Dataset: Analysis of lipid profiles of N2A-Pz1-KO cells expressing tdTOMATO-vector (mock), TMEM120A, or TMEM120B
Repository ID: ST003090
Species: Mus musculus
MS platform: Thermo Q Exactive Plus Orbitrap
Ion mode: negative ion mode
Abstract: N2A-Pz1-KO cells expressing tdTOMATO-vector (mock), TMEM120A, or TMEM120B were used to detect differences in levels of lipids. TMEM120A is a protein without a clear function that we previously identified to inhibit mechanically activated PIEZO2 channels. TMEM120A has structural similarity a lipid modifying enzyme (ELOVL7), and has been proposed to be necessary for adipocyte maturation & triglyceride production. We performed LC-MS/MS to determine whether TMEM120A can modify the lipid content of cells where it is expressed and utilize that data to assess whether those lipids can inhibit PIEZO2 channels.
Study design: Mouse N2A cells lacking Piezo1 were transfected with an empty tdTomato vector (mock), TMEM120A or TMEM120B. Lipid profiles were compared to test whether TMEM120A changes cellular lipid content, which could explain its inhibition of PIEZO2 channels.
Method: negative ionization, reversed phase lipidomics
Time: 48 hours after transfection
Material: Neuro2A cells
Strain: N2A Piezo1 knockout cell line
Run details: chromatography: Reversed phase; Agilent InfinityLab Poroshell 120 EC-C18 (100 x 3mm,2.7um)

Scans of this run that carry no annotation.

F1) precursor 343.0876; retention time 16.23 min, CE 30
59.0137 ... 100
73.0150 ... 3
73.0191 ... 4
97.0334 ... 2
116.9725 ... 3
121.0295 ... 5
178.9882 ... 5
199.0098 ... 3
199.0455 ... 2
241.0202 ... 6
241.0562 ... 28
283.2670 ... 3

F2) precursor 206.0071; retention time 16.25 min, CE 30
61.9883 ... 100

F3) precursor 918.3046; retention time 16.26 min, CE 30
69.0612 ... 14
97.0286 ... 100
104.1139 ... 15
309.0296 ... 17
311.8650 ... 15
312.2917 ... 18
742.1174 ... 18

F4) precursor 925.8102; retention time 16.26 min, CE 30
97.0311 ... 100
111.8801 ... 50
138.0057 ... 50
245.2477 ... 65
262.0089 ... 53
373.3338 ... 53
870.0574 ... 72

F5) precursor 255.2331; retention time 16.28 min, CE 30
72.2395 ... 1
255.2331 ... 100

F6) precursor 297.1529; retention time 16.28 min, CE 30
97.0292 ... 9
121.0298 ... 2
183.0128 ... 4
217.9690 ... 1
297.1530 ... 100

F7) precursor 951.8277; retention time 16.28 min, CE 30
97.0291 ... 100
109.9955 ... 74
184.9481 ... 74
274.0276 ... 66
323.6519 ... 82

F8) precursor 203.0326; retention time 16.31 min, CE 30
59.0137 ... 3
121.0295 ... 100

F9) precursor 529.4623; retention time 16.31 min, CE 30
97.0300 ... 27
199.8936 ... 12
386.7198 ... 14
529.4583 ... 100

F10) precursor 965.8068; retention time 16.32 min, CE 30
71.2841 ... 22
72.3100 ... 100
97.0285 ... 34
215.3125 ... 22
405.4324 ... 23

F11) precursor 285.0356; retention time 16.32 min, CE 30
59.0139 ... 11
97.0302 ... 4
121.0296 ... 100
141.0173 ... 5
203.0328 ... 33

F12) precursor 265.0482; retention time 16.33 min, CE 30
96.9602 ... 40
121.0296 ... 100
265.0506 ... 4

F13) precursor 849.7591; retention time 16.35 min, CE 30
59.0137 ... 100
61.9170 ... 5
61.9881 ... 8
67.0569 ... 4
93.9668 ... 4
97.0295 ... 9
592.7504 ... 6

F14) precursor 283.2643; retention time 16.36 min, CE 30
283.2644 ... 100

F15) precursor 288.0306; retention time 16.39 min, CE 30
59.0137 ... 100
61.9883 ... 7
158.9392 ... 5
203.9727 ... 7
227.9729 ... 9
229.9890 ... 3
288.0311 ... 3

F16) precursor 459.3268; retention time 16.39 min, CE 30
51.0386 ... 4
59.0138 ... 4
97.0312 ... 5
132.8426 ... 3
459.3271 ... 100

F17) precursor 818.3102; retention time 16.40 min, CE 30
59.0137 ... 100
81.9450 ... 3
97.0295 ... 7
255.2332 ... 8
277.2792 ... 4
281.2495 ... 15
312.2897 ... 7
509.4981 ... 4
744.5564 ... 7
776.8600 ... 5

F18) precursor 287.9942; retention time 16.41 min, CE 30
59.0137 ... 100
61.9883 ... 9
72.0072 ... 6
97.0316 ... 2
158.9390 ... 9
203.9729 ... 8
227.9735 ... 9
287.9954 ... 3

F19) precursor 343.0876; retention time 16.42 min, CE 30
59.0137 ... 100
97.0274 ... 3
121.0296 ... 4
178.9882 ... 6
199.0093 ... 2
199.0464 ... 2
241.0202 ... 4
241.0315 ... 2
241.0564 ... 29
283.2641 ... 3

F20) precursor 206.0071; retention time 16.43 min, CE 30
61.9883 ... 100

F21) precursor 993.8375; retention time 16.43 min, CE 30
97.0273 ... 92
97.0325 ... 95
110.9393 ... 100
179.2142 ... 83
478.3463 ... 91
686.4313 ... 94

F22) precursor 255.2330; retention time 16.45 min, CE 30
71.9119 ... 1
255.2331 ... 100

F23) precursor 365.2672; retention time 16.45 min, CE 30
59.0138 ... 15
97.0326 ... 2
255.2329 ... 2
283.2644 ... 100
365.2683 ... 22

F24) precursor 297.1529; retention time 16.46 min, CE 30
97.0289 ... 2
183.0115 ... 3
224.0164 ... 1
297.1531 ... 100

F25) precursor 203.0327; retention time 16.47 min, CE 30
59.0137 ... 3
121.0296 ... 100

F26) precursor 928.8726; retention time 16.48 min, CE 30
97.0301 ... 64
174.0816 ... 38
239.2373 ... 80
267.2692 ... 42
269.8380 ... 40
431.3083 ... 42
435.8127 ... 40
640.0607 ... 44
868.8547 ... 100

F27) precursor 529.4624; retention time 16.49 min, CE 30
97.0300 ... 24
104.0971 ... 15
121.0295 ... 15
309.2421 ... 15
373.4387 ... 14
529.4638 ... 100

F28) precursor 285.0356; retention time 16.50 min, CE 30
59.0138 ... 14
97.0322 ... 2
121.0295 ... 100
141.0173 ... 4
203.0329 ... 29

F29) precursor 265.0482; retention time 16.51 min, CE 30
96.9601 ... 33
121.0296 ... 100
265.0502 ... 4

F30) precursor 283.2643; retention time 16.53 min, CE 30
283.2643 ... 100
